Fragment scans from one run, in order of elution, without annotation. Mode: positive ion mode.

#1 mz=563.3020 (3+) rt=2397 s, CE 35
| m/z | rel. int. |
|---|---|
| 217.1728 | 3 |
| 245.0642 | 6 |
| 461.2015 | 2 |
| 476.2104 | 16 |
| 499.3721 | 17 |
| 500.0557 | 8 |
| 534.5853 | 3 |
| 549.1323 | 32 |
| 550.0585 | 4 |
| 592.3962 | 3 |
| 605.6564 | 26 |
| 678.9787 | 12 |
| 679.5887 | 11 |
| 691.4728 | 4 |
| 713.7150 | 17 |
| 714.5843 | 3 |
| 722.7114 | 100 |
| 723.6063 | 13 |
| 787.2795 | 4 |
| 796.3004 | 13 |
| 797.1683 | 3 |
| 801.4349 | 2 |

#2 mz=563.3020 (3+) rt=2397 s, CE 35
| m/z | rel. int. |
|---|---|
| 217.1310 | 5 |
| 245.0521 | 12 |
| 332.1804 | 4 |
| 476.2886 | 31 |
| 499.3734 | 32 |
| 500.0179 | 21 |
| 517.9150 | 4 |
| 549.0532 | 58 |
| 550.0745 | 8 |
| 592.3754 | 6 |
| 605.5805 | 36 |
| 606.5340 | 5 |
| 679.2129 | 38 |
| 680.1295 | 5 |
| 691.3889 | 6 |
| 713.7086 | 26 |
| 714.4518 | 5 |
| 722.5427 | 100 |
| 723.3229 | 97 |
| 787.2070 | 6 |
| 796.3246 | 23 |
| 797.2406 | 7 |

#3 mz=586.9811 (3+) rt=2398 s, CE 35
| m/z | rel. int. |
|---|---|
| 217.1906 | 2 |
| 245.1734 | 7 |
| 461.3517 | 3 |
| 486.3295 | 2 |
| 499.9044 | 13 |
| 526.3666 | 3 |
| 535.1115 | 44 |
| 539.9941 | 2 |
| 541.6552 | 2 |
| 549.0778 | 8 |
| 557.7733 | 2 |
| 575.3884 | 4 |
| 576.1596 | 3 |
| 641.1539 | 31 |
| 691.3998 | 6 |
| 692.4224 | 2 |
| 714.6721 | 19 |
| 749.2294 | 16 |
| 758.2178 | 100 |
| 759.1316 | 5 |
| 823.1329 | 3 |
| 831.8016 | 12 |

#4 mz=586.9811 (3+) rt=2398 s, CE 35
| m/z | rel. int. |
|---|---|
| 245.1141 | 4 |
| 486.5577 | 2 |
| 499.9850 | 16 |
| 526.2964 | 3 |
| 535.1482 | 47 |
| 536.0503 | 3 |
| 549.1738 | 7 |
| 558.3417 | 3 |
| 575.4573 | 2 |
| 576.1863 | 4 |
| 641.1995 | 26 |
| 642.1194 | 3 |
| 691.4699 | 5 |
| 692.4694 | 3 |
| 714.7123 | 18 |
| 715.6030 | 3 |
| 749.2175 | 13 |
| 750.1156 | 2 |
| 758.2362 | 100 |
| 759.1031 | 15 |
| 822.7994 | 4 |
| 831.8118 | 10 |

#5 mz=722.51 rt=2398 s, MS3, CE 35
| m/z | rel. int. |
|---|---|
| 207.2388 | 6 |
| 234.9756 | 17 |
| 302.9854 | 6 |
| 348.0684 | 21 |
| 419.1605 | 7 |
| 442.4019 | 5 |
| 452.4280 | 14 |
| 469.5022 | 8 |
| 476.9182 | 6 |
| 490.8004 | 43 |
| 491.4827 | 15 |
| 499.3920 | 100 |
| 499.9951 | 17 |
| 546.4573 | 11 |
| 548.9152 | 17 |
| 549.6343 | 5 |
| 605.6528 | 6 |
| 698.4758 | 6 |
| 704.7197 | 10 |
| 707.4218 | 7 |
| 713.7808 | 32 |
| 714.6960 | 7 |

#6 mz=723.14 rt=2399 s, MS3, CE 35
| m/z | rel. int. |
|---|---|
| 235.0707 | 6 |
| 303.1539 | 3 |
| 348.2010 | 10 |
| 420.6447 | 3 |
| 442.4728 | 4 |
| 451.0110 | 3 |
| 469.5806 | 4 |
| 490.8627 | 22 |
| 491.5948 | 5 |
| 499.5005 | 100 |
| 500.4531 | 3 |
| 529.4726 | 2 |
| 539.9681 | 3 |
| 546.3273 | 12 |
| 548.9426 | 6 |
| 549.9400 | 4 |
| 605.5231 | 7 |
| 699.1590 | 4 |
| 704.7551 | 3 |
| 707.5762 | 5 |
| 713.6983 | 37 |
| 714.5939 | 4 |

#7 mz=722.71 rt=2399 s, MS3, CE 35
| m/z | rel. int. |
|---|---|
| 234.9679 | 16 |
| 302.9681 | 8 |
| 348.1696 | 24 |
| 393.7921 | 5 |
| 429.2490 | 6 |
| 442.3368 | 8 |
| 443.1483 | 7 |
| 452.4601 | 8 |
| 469.3483 | 10 |
| 490.7830 | 44 |
| 499.3637 | 100 |
| 500.0753 | 19 |
| 546.5192 | 15 |
| 549.0635 | 16 |
| 605.7402 | 13 |
| 698.9696 | 9 |
| 701.8019 | 7 |
| 705.1170 | 7 |
| 706.0677 | 5 |
| 708.0444 | 13 |
| 713.4777 | 15 |
| 714.2632 | 30 |

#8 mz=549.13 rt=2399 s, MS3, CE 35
| m/z | rel. int. |
|---|---|
| 177.1939 | 3 |
| 355.4719 | 6 |
| 364.5505 | 4 |
| 372.3441 | 3 |
| 412.4061 | 10 |
| 442.1584 | 8 |
| 443.2397 | 6 |
| 450.7845 | 23 |
| 451.4690 | 10 |
| 460.2841 | 11 |
| 469.5720 | 17 |
| 490.8549 | 28 |
| 491.4575 | 5 |
| 499.4925 | 45 |
| 518.9042 | 7 |
| 523.4609 | 4 |
| 526.7969 | 5 |
| 531.2877 | 5 |
| 532.2700 | 3 |
| 532.8810 | 4 |
| 534.6052 | 9 |
| 540.2310 | 100 |

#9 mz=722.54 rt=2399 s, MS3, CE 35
| m/z | rel. int. |
|---|---|
| 235.0765 | 18 |
| 348.1604 | 21 |
| 403.0795 | 6 |
| 445.3351 | 4 |
| 447.2084 | 6 |
| 451.0966 | 10 |
| 452.2769 | 16 |
| 460.6693 | 5 |
| 482.5268 | 5 |
| 490.7915 | 20 |
| 491.5225 | 9 |
| 499.5250 | 100 |
| 500.6620 | 6 |
| 546.5010 | 15 |
| 548.9343 | 13 |
| 605.4677 | 8 |
| 615.6500 | 4 |
| 679.0401 | 5 |
| 704.8536 | 6 |
| 705.8290 | 6 |
| 708.0452 | 10 |
| 713.7471 | 35 |

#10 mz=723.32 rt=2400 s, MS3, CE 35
| m/z | rel. int. |
|---|---|
| 207.0827 | 9 |
| 235.0865 | 15 |
| 303.1495 | 9 |
| 348.1189 | 17 |
| 447.2031 | 5 |
| 450.7228 | 9 |
| 452.2296 | 17 |
| 482.4448 | 7 |
| 490.9033 | 32 |
| 491.6663 | 7 |
| 499.5384 | 100 |
| 500.4410 | 11 |
| 540.6541 | 6 |
| 546.4963 | 20 |
| 549.2755 | 20 |
| 606.4992 | 7 |
| 657.8850 | 6 |
| 699.0217 | 6 |
| 706.1065 | 9 |
| 707.8105 | 8 |
| 713.4255 | 12 |
| 714.0766 | 37 |

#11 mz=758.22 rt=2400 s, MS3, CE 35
| m/z | rel. int. |
|---|---|
| 234.7577 | 4 |
| 303.1656 | 5 |
| 348.0365 | 8 |
| 452.2285 | 10 |
| 477.9728 | 6 |
| 490.5777 | 7 |
| 499.4329 | 6 |
| 500.0701 | 5 |
| 512.4901 | 4 |
| 526.3270 | 23 |
| 527.1579 | 9 |
| 528.4291 | 4 |
| 534.9530 | 45 |
| 535.5963 | 14 |
| 584.6227 | 11 |
| 617.5109 | 11 |
| 618.4861 | 4 |
| 713.7767 | 13 |
| 722.6916 | 100 |
| 741.0135 | 6 |
| 743.3679 | 12 |
| 749.2702 | 19 |

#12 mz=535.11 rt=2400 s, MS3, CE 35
| m/z | rel. int. |
|---|---|
| 309.2928 | 6 |
| 323.4728 | 7 |
| 442.1121 | 6 |
| 442.8721 | 5 |
| 452.2574 | 6 |
| 469.4723 | 31 |
| 477.0332 | 4 |
| 477.8907 | 9 |
| 482.0142 | 21 |
| 486.4736 | 29 |
| 487.8959 | 4 |
| 490.6448 | 50 |
| 491.4866 | 8 |
| 495.7543 | 6 |
| 499.4953 | 96 |
| 500.2379 | 6 |
| 505.3375 | 20 |
| 509.8198 | 5 |
| 517.3125 | 12 |
| 518.0082 | 6 |
| 526.1839 | 100 |
| 526.9592 | 15 |

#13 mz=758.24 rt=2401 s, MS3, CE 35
| m/z | rel. int. |
|---|---|
| 235.0484 | 12 |
| 348.2476 | 13 |
| 469.5714 | 9 |
| 476.4102 | 6 |
| 477.8812 | 7 |
| 487.0588 | 11 |
| 499.6115 | 6 |
| 504.7161 | 7 |
| 526.6062 | 23 |
| 527.3215 | 7 |
| 534.9259 | 46 |
| 535.5414 | 9 |
| 617.5588 | 15 |
| 641.0551 | 8 |
| 713.6364 | 8 |
| 715.2556 | 6 |
| 722.6797 | 100 |
| 723.6140 | 11 |
| 743.2332 | 9 |
| 744.0674 | 6 |
| 749.0038 | 9 |
| 750.0471 | 8 |

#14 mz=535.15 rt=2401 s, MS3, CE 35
| m/z | rel. int. |
|---|---|
| 393.5966 | 6 |
| 431.4786 | 5 |
| 442.7206 | 6 |
| 452.3784 | 10 |
| 465.9659 | 5 |
| 469.7184 | 17 |
| 478.1644 | 5 |
| 481.4421 | 5 |
| 486.4877 | 11 |
| 490.5948 | 44 |
| 491.4728 | 8 |
| 499.3663 | 49 |
| 500.1089 | 17 |
| 505.2990 | 20 |
| 512.3503 | 16 |
| 514.3143 | 4 |
| 518.2044 | 23 |
| 519.1408 | 4 |
| 520.3969 | 4 |
| 526.1963 | 100 |
| 527.0000 | 25 |
| 528.3069 | 9 |

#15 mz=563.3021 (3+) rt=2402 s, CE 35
| m/z | rel. int. |
|---|---|
| 217.0277 | 3 |
| 245.0851 | 6 |
| 461.2357 | 2 |
| 476.2679 | 13 |
| 499.4916 | 23 |
| 525.4295 | 3 |
| 548.9542 | 19 |
| 549.6502 | 7 |
| 592.2924 | 3 |
| 605.5602 | 25 |
| 678.9849 | 11 |
| 679.6141 | 8 |
| 691.4875 | 4 |
| 713.7116 | 16 |
| 722.7268 | 100 |
| 723.6765 | 5 |
| 787.1926 | 3 |
| 796.3315 | 15 |

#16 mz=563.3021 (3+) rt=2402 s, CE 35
| m/z | rel. int. |
|---|---|
| 217.1364 | 2 |
| 245.0840 | 6 |
| 476.2736 | 13 |
| 499.5635 | 23 |
| 518.0655 | 2 |
| 534.8152 | 2 |
| 547.6483 | 2 |
| 549.0964 | 35 |
| 592.3568 | 3 |
| 605.5893 | 22 |
| 606.5795 | 2 |
| 679.2114 | 16 |
| 680.1698 | 2 |
| 691.4224 | 4 |
| 713.7776 | 15 |
| 722.7062 | 100 |
| 723.5923 | 14 |
| 796.2424 | 12 |

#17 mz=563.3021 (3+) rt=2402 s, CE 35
| m/z | rel. int. |
|---|---|
| 217.2191 | 4 |
| 245.1686 | 7 |
| 332.1612 | 3 |
| 461.3145 | 2 |
| 476.2016 | 20 |
| 477.0443 | 3 |
| 499.5903 | 28 |
| 548.9464 | 21 |
| 549.5979 | 14 |
| 592.2944 | 4 |
| 605.6299 | 29 |
| 606.5378 | 5 |
| 679.1974 | 19 |
| 680.0482 | 3 |
| 691.3802 | 4 |
| 713.7252 | 21 |
| 714.5492 | 3 |
| 722.7430 | 100 |
| 723.7021 | 24 |
| 787.2338 | 3 |
| 796.2523 | 14 |
| 797.1098 | 3 |

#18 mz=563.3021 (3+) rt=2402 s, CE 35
| m/z | rel. int. |
|---|---|
| 217.1135 | 3 |
| 245.0976 | 5 |
| 461.2471 | 3 |
| 476.2426 | 18 |
| 499.5452 | 29 |
| 500.5138 | 3 |
| 517.8508 | 3 |
| 549.1404 | 32 |
| 550.1531 | 5 |
| 592.4371 | 3 |
| 605.4616 | 15 |
| 606.1178 | 12 |
| 679.2127 | 16 |
| 680.0974 | 4 |
| 691.4312 | 4 |
| 713.7368 | 20 |
| 714.6922 | 4 |
| 722.7303 | 100 |
| 723.7171 | 24 |
| 787.3425 | 3 |
| 796.3065 | 13 |
| 797.1940 | 3 |

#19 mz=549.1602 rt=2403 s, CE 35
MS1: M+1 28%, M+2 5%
| m/z | rel. int. |
|---|---|
| 255.0689 | 43 |
| 417.0537 | 100 |

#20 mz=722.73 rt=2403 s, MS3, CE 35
| m/z | rel. int. |
|---|---|
| 207.1598 | 6 |
| 234.8853 | 13 |
| 330.2788 | 3 |
| 348.1378 | 28 |
| 412.2197 | 5 |
| 421.1680 | 8 |
| 450.7402 | 4 |
| 452.2208 | 6 |
| 469.5671 | 9 |
| 490.8541 | 39 |
| 491.8010 | 6 |
| 499.4612 | 100 |
| 500.4460 | 4 |
| 534.4129 | 4 |
| 546.5338 | 10 |
| 549.0637 | 21 |
| 605.4905 | 19 |
| 629.5748 | 5 |
| 642.3953 | 5 |
| 708.0161 | 9 |
| 713.7157 | 23 |
| 714.5312 | 6 |

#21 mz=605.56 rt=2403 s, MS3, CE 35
| m/z | rel. int. |
|---|---|
| 323.1901 | 2 |
| 421.2374 | 3 |
| 452.2457 | 2 |
| 469.4689 | 4 |
| 481.8597 | 2 |
| 490.9455 | 42 |
| 499.5291 | 100 |
| 500.5739 | 6 |
| 546.3797 | 3 |
| 596.6204 | 9 |

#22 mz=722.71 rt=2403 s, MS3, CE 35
| m/z | rel. int. |
|---|---|
| 234.9982 | 11 |
| 303.2327 | 4 |
| 314.4401 | 3 |
| 330.6289 | 5 |
| 348.1833 | 16 |
| 419.1634 | 5 |
| 447.6686 | 6 |
| 452.1763 | 6 |
| 460.3544 | 6 |
| 469.5546 | 9 |
| 490.7782 | 47 |
| 499.5272 | 100 |
| 546.5568 | 13 |
| 548.8164 | 10 |
| 549.4183 | 5 |
| 605.6421 | 14 |
| 698.8063 | 8 |
| 704.9938 | 4 |
| 707.6084 | 5 |
| 708.5066 | 5 |
| 713.7040 | 28 |
| 714.5014 | 8 |

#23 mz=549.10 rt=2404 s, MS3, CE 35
| m/z | rel. int. |
|---|---|
| 197.2131 | 6 |
| 248.0496 | 6 |
| 276.2073 | 14 |
| 314.2806 | 8 |
| 355.3775 | 11 |
| 384.7837 | 9 |
| 450.9267 | 83 |
| 452.0622 | 14 |
| 469.8032 | 11 |
| 477.9387 | 5 |
| 482.3603 | 13 |
| 490.9056 | 50 |
| 499.4537 | 100 |
| 500.0782 | 22 |
| 520.0683 | 7 |
| 525.0754 | 6 |
| 528.0088 | 8 |
| 529.6025 | 16 |
| 531.3381 | 29 |
| 539.8865 | 76 |
| 540.5261 | 54 |
| 541.1740 | 23 |

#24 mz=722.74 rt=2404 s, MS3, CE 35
| m/z | rel. int. |
|---|---|
| 234.9501 | 13 |
| 303.1420 | 15 |
| 348.0057 | 30 |
| 421.0578 | 7 |
| 452.2499 | 11 |
| 460.7731 | 8 |
| 469.3940 | 6 |
| 476.8691 | 6 |
| 490.7679 | 50 |
| 491.4517 | 9 |
| 499.4155 | 100 |
| 500.1245 | 45 |
| 540.6399 | 13 |
| 546.3721 | 26 |
| 549.0223 | 28 |
| 605.5228 | 16 |
| 606.5816 | 6 |
| 704.7913 | 15 |
| 707.5500 | 9 |
| 708.2383 | 8 |
| 713.7110 | 29 |
| 714.7494 | 12 |

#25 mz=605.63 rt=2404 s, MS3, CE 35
| m/z | rel. int. |
|---|---|
| 323.4086 | 2 |
| 469.8045 | 6 |
| 482.4740 | 3 |
| 490.6837 | 18 |
| 491.3968 | 10 |
| 499.6508 | 100 |
| 500.4995 | 10 |
| 596.5176 | 3 |

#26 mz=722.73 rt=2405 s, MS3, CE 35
| m/z | rel. int. |
|---|---|
| 235.0825 | 12 |
| 303.2001 | 8 |
| 348.1639 | 23 |
| 421.2810 | 9 |
| 442.3729 | 8 |
| 450.9515 | 10 |
| 452.0279 | 7 |
| 469.6349 | 32 |
| 482.4677 | 9 |
| 490.7737 | 29 |
| 491.4617 | 10 |
| 499.4916 | 100 |
| 500.4757 | 12 |
| 546.4625 | 23 |
| 548.9158 | 9 |
| 549.7333 | 8 |
| 605.9787 | 11 |
| 679.5474 | 8 |
| 699.3364 | 9 |
| 707.5101 | 13 |
| 713.5787 | 13 |
| 714.3800 | 24 |

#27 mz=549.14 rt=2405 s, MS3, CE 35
| m/z | rel. int. |
|---|---|
| 175.1678 | 4 |
| 276.3738 | 3 |
| 390.3370 | 7 |
| 421.5681 | 7 |
| 429.8905 | 11 |
| 442.3035 | 10 |
| 451.0022 | 96 |
| 451.8464 | 20 |
| 452.6029 | 4 |
| 469.7569 | 10 |
| 482.8962 | 5 |
| 491.0844 | 59 |
| 492.0518 | 4 |
| 499.6979 | 100 |
| 504.4153 | 3 |
| 519.0458 | 11 |
| 521.5360 | 3 |
| 523.4490 | 6 |
| 525.8539 | 5 |
| 532.1096 | 4 |
| 540.2664 | 61 |
| 541.0040 | 46 |

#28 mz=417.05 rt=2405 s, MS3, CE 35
| m/z | rel. int. |
|---|---|
| 255.0991 | 100 |

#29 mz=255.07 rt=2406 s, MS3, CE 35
| m/z | rel. int. |
|---|---|
| 137.0116 | 63 |
| 145.0528 | 19 |
| 152.9344 | 9 |
| 154.9502 | 2 |
| 165.0010 | 4 |
| 171.1512 | 4 |
| 181.0913 | 5 |
| 184.9847 | 4 |
| 199.1099 | 100 |
| 209.0919 | 6 |
| 211.1002 | 6 |
| 213.1728 | 18 |
| 227.0561 | 93 |
| 237.1647 | 23 |
| 242.6275 | 4 |

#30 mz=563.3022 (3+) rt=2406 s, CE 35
| m/z | rel. int. |
|---|---|
| 217.0326 | 3 |
| 245.0620 | 8 |
| 461.2858 | 2 |
| 476.4458 | 19 |
| 499.6136 | 26 |
| 549.0757 | 30 |
| 550.0735 | 4 |
| 592.4098 | 3 |
| 605.6668 | 26 |
| 606.5984 | 3 |
| 679.1873 | 21 |
| 680.1428 | 5 |
| 691.3746 | 3 |
| 713.7747 | 19 |
| 714.6354 | 4 |
| 722.7527 | 100 |
| 723.6776 | 20 |
| 787.1894 | 4 |
| 796.3221 | 15 |
| 797.2220 | 4 |
| 801.2176 | 2 |

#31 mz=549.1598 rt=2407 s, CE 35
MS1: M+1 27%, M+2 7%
| m/z | rel. int. |
|---|---|
| 255.0809 | 41 |
| 417.1363 | 100 |

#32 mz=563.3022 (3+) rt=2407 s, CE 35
| m/z | rel. int. |
|---|---|
| 217.1636 | 5 |
| 245.1124 | 10 |
| 332.3079 | 4 |
| 476.3149 | 26 |
| 479.2581 | 4 |
| 499.5621 | 40 |
| 500.5413 | 5 |
| 549.1265 | 51 |
| 550.0637 | 7 |
| 592.3992 | 5 |
| 605.6478 | 35 |
| 606.6983 | 9 |
| 679.1822 | 25 |
| 680.1005 | 10 |
| 691.4263 | 7 |
| 713.7865 | 27 |
| 714.7555 | 5 |
| 722.5018 | 78 |
| 723.2663 | 100 |
| 787.3749 | 7 |
| 796.3082 | 19 |
| 797.1358 | 5 |

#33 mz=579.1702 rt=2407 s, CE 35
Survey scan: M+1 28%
| m/z | rel. int. |
|---|---|
| 255.0650 | 100 |
| 285.1500 | 22 |
| 417.0667 | 7 |
| 447.1219 | 7 |

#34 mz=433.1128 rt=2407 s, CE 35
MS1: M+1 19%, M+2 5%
| m/z | rel. int. |
|---|---|
| 271.0710 | 100 |

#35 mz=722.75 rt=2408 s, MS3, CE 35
| m/z | rel. int. |
|---|---|
| 234.9323 | 13 |
| 303.1022 | 9 |
| 348.1516 | 19 |
| 349.1413 | 4 |
| 370.5333 | 4 |
| 433.8890 | 7 |
| 447.2789 | 5 |
| 452.3357 | 10 |
| 469.6227 | 6 |
| 490.9725 | 21 |
| 491.9448 | 9 |
| 499.5646 | 100 |
| 500.4338 | 5 |
| 546.6513 | 8 |
| 547.6035 | 4 |
| 548.9334 | 10 |
| 549.8243 | 11 |
| 605.6469 | 8 |
| 684.0918 | 4 |
| 698.6988 | 5 |
| 708.1479 | 16 |
| 713.8238 | 27 |

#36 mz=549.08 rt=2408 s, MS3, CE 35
| m/z | rel. int. |
|---|---|
| 200.1079 | 2 |
| 276.3096 | 3 |
| 340.3721 | 3 |
| 356.4133 | 3 |
| 424.5019 | 3 |
| 429.8403 | 5 |
| 451.2112 | 35 |
| 452.0781 | 5 |
| 453.4355 | 6 |
| 461.7670 | 8 |
| 478.7098 | 5 |
| 490.9724 | 78 |
| 499.7841 | 13 |
| 500.3986 | 5 |
| 504.4887 | 4 |
| 511.6401 | 3 |
| 518.9911 | 3 |
| 523.6462 | 5 |
| 524.2657 | 5 |
| 531.7291 | 5 |
| 532.3472 | 3 |
| 540.4476 | 100 |

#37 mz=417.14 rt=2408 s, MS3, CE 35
| m/z | rel. int. |
|---|---|
| 255.0363 | 100 |

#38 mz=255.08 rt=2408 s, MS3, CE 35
| m/z | rel. int. |
|---|---|
| 137.0402 | 41 |
| 157.1251 | 10 |
| 165.0968 | 4 |
| 185.1415 | 8 |
| 199.0361 | 100 |
| 211.0229 | 2 |
| 227.1537 | 73 |
| 237.0981 | 32 |

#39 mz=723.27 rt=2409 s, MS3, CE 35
| m/z | rel. int. |
|---|---|
| 207.2013 | 6 |
| 234.9429 | 8 |
| 303.2111 | 9 |
| 348.1255 | 24 |
| 349.0787 | 6 |
| 419.3774 | 3 |
| 421.5248 | 4 |
| 452.2617 | 7 |
| 469.4603 | 10 |
| 482.2824 | 5 |
| 490.9582 | 50 |
| 499.5259 | 100 |
| 500.5092 | 9 |
| 529.4965 | 4 |
| 546.4605 | 15 |
| 547.4830 | 3 |
| 549.1345 | 9 |
| 605.7211 | 8 |
| 704.6657 | 7 |
| 707.6298 | 9 |
| 713.8156 | 23 |
| 714.5951 | 9 |

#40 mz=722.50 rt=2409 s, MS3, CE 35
| m/z | rel. int. |
|---|---|
| 207.1032 | 7 |
| 234.9843 | 7 |
| 303.2161 | 6 |
| 348.0937 | 10 |
| 349.0898 | 4 |
| 412.3875 | 4 |
| 442.4368 | 11 |
| 451.9633 | 6 |
| 469.3989 | 4 |
| 490.7375 | 18 |
| 491.4352 | 16 |
| 493.5659 | 3 |
| 499.4675 | 100 |
| 546.5303 | 15 |
| 549.1381 | 22 |
| 605.8521 | 13 |
| 679.6967 | 3 |
| 698.8434 | 4 |
| 705.0340 | 7 |
| 708.1172 | 11 |
| 713.7439 | 25 |
| 714.4261 | 12 |

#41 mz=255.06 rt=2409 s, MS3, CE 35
| m/z | rel. int. |
|---|---|
| 80.1796 | 3 |
| 118.8458 | 5 |
| 133.0579 | 8 |
| 137.0241 | 46 |
| 141.8975 | 4 |
| 145.1581 | 16 |
| 157.0978 | 10 |
| 164.9608 | 4 |
| 180.9608 | 18 |
| 185.0600 | 5 |
| 199.1195 | 100 |
| 209.0272 | 5 |
| 211.1320 | 5 |
| 213.4219 | 3 |
| 227.1099 | 81 |
| 237.0751 | 56 |

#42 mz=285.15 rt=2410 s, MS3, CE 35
| m/z | rel. int. |
|---|---|
| 155.1177 | 3 |
| 167.0406 | 11 |
| 169.0976 | 2 |
| 197.1667 | 4 |
| 208.8975 | 3 |
| 225.0393 | 19 |
| 225.8698 | 2 |
| 229.2794 | 12 |
| 253.3792 | 6 |
| 257.1930 | 4 |
| 270.1100 | 100 |

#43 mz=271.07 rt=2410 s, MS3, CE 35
| m/z | rel. int. |
|---|---|
| 124.9882 | 3 |
| 131.1447 | 3 |
| 133.1738 | 3 |
| 144.9817 | 22 |
| 152.9270 | 30 |
| 168.9735 | 7 |
| 173.0633 | 4 |
| 181.0714 | 14 |
| 183.1096 | 4 |
| 197.0362 | 51 |
| 203.1349 | 4 |
| 204.7337 | 3 |
| 209.3177 | 3 |
| 215.1268 | 76 |
| 225.0633 | 54 |
| 227.1053 | 5 |
| 243.0117 | 100 |
| 253.1736 | 87 |

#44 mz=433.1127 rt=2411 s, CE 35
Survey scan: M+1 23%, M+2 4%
| m/z | rel. int. |
|---|---|
| 271.0938 | 100 |

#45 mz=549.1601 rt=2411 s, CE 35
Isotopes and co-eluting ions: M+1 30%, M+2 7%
| m/z | rel. int. |
|---|---|
| 255.1420 | 43 |
| 417.0547 | 100 |

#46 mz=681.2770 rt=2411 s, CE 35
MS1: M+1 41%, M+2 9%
| m/z | rel. int. |
|---|---|
| 301.1700 | 11 |
| 319.1151 | 15 |
| 337.1682 | 18 |
| 344.9679 | 3 |
| 433.3040 | 4 |
| 631.2161 | 13 |
| 634.7153 | 3 |
| 644.6593 | 4 |
| 645.2794 | 60 |
| 649.3173 | 4 |
| 658.6108 | 3 |
| 663.3030 | 100 |
| 670.5380 | 4 |

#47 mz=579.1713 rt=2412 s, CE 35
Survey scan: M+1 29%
| m/z | rel. int. |
|---|---|
| 255.0634 | 100 |
| 285.1578 | 30 |
| 417.1136 | 5 |
| 446.4268 | 2 |
| 447.1599 | 12 |

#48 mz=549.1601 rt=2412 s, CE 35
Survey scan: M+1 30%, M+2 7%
| m/z | rel. int. |
|---|---|
| 255.1055 | 38 |
| 256.1540 | 21 |
| 322.1176 | 5 |
| 417.0634 | 85 |
| 418.0905 | 100 |
| 532.1341 | 31 |

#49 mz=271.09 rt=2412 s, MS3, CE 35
| m/z | rel. int. |
|---|---|
| 134.8675 | 4 |
| 145.0300 | 27 |
| 148.9098 | 3 |
| 153.0018 | 46 |
| 165.0517 | 4 |
| 169.0135 | 7 |
| 180.9599 | 7 |
| 196.9759 | 29 |
| 207.0544 | 2 |
| 215.0121 | 100 |
| 225.0970 | 38 |
| 227.0985 | 7 |
| 243.1535 | 62 |
| 253.1113 | 86 |

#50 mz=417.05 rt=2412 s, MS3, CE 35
| m/z | rel. int. |
|---|---|
| 255.0484 | 100 |

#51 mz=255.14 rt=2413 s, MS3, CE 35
| m/z | rel. int. |
|---|---|
| 137.0027 | 80 |
| 140.7581 | 3 |
| 144.9464 | 16 |
| 164.8729 | 5 |
| 171.0968 | 3 |
| 185.1018 | 11 |
| 199.1218 | 100 |
| 209.0648 | 3 |
| 211.1085 | 10 |
| 227.1608 | 36 |
| 237.0695 | 12 |

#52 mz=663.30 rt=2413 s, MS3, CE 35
| m/z | rel. int. |
|---|---|
| 301.0938 | 5 |
| 313.2628 | 3 |
| 505.3721 | 11 |
| 523.2700 | 53 |
| 524.3517 | 6 |
| 613.3326 | 2 |
| 627.1977 | 4 |
| 631.1129 | 13 |
| 645.3845 | 100 |

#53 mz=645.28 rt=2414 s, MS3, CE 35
| m/z | rel. int. |
|---|---|
| 254.9914 | 8 |
| 283.2506 | 3 |
| 285.0761 | 4 |
| 292.3020 | 6 |
| 295.1794 | 3 |
| 301.1762 | 41 |
| 313.0196 | 19 |
| 345.0844 | 6 |
| 353.2393 | 5 |
| 472.3087 | 4 |
| 473.9295 | 3 |
| 504.0928 | 4 |
| 505.2366 | 9 |
| 570.2608 | 4 |
| 595.1783 | 3 |
| 613.3310 | 30 |
| 627.4147 | 100 |
| 628.3774 | 3 |

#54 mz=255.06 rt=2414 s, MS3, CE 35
| m/z | rel. int. |
|---|---|
| 92.9828 | 3 |
| 136.8889 | 67 |
| 143.1045 | 15 |
| 144.8709 | 7 |
| 155.3102 | 4 |
| 160.7913 | 3 |
| 170.7497 | 2 |
| 181.0639 | 11 |
| 185.0195 | 10 |
| 199.0639 | 100 |
| 209.3036 | 4 |
| 211.0471 | 7 |
| 227.0867 | 43 |
| 237.0847 | 23 |

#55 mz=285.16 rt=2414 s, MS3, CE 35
| m/z | rel. int. |
|---|---|
| 95.2819 | 5 |
| 144.7904 | 4 |
| 214.0115 | 11 |
| 229.1371 | 64 |
| 242.1064 | 13 |
| 253.1085 | 8 |
| 257.0530 | 15 |
| 270.1404 | 100 |

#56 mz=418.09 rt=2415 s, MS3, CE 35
| m/z | rel. int. |
|---|---|
| 255.0717 | 41 |
| 256.1039 | 100 |

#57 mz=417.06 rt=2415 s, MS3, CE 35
| m/z | rel. int. |
|---|---|
| 255.0873 | 100 |

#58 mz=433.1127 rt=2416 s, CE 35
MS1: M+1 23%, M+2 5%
| m/z | rel. int. |
|---|---|
| 271.0973 | 100 |

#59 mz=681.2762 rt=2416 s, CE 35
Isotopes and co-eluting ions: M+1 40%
| m/z | rel. int. |
|---|---|
| 301.0056 | 8 |
| 313.1573 | 3 |
| 319.2348 | 16 |
| 337.1149 | 17 |
| 345.1121 | 2 |
| 631.1466 | 11 |
| 645.2739 | 70 |
| 652.4811 | 3 |
| 654.5950 | 2 |
| 663.2899 | 100 |
| 664.5567 | 3 |

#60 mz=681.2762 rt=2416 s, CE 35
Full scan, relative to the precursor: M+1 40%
| m/z | rel. int. |
|---|---|
| 259.2323 | 4 |
| 301.1934 | 12 |
| 302.1559 | 3 |
| 319.2287 | 24 |
| 320.1664 | 8 |
| 337.1096 | 34 |
| 338.1007 | 7 |
| 345.0676 | 3 |
| 631.1287 | 15 |
| 632.2310 | 11 |
| 644.6078 | 6 |
| 645.2830 | 47 |
| 646.3597 | 51 |
| 649.1648 | 5 |
| 650.3812 | 4 |
| 660.1546 | 2 |
| 663.2725 | 87 |
| 664.2849 | 100 |
| 665.4083 | 2 |

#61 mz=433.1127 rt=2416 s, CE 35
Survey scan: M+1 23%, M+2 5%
| m/z | rel. int. |
|---|---|
| 271.1300 | 100 |
| 272.1089 | 59 |

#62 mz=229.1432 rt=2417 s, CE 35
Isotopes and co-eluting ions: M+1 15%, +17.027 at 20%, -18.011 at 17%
| m/z | rel. int. |
|---|---|
| 169.1161 | 4 |
| 181.1971 | 3 |
| 183.0024 | 2 |
| 193.1014 | 10 |
| 211.0573 | 100 |

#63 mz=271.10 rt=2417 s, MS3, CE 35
| m/z | rel. int. |
|---|---|
| 144.9834 | 34 |
| 153.0060 | 50 |
| 159.1103 | 3 |
| 169.0694 | 4 |
| 181.1563 | 9 |
| 183.1097 | 3 |
| 197.0896 | 26 |
| 206.5904 | 2 |
| 209.0895 | 2 |
| 215.1546 | 95 |
| 225.1099 | 53 |
| 226.9491 | 7 |
| 229.1839 | 2 |
| 243.0062 | 53 |
| 253.1052 | 100 |

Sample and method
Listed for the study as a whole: food metagenome, blank sample
Mass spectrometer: LTQ-FT (Thermo Fisher Scientific)
Sample: food: Tofu; organism: food metagenome
Project: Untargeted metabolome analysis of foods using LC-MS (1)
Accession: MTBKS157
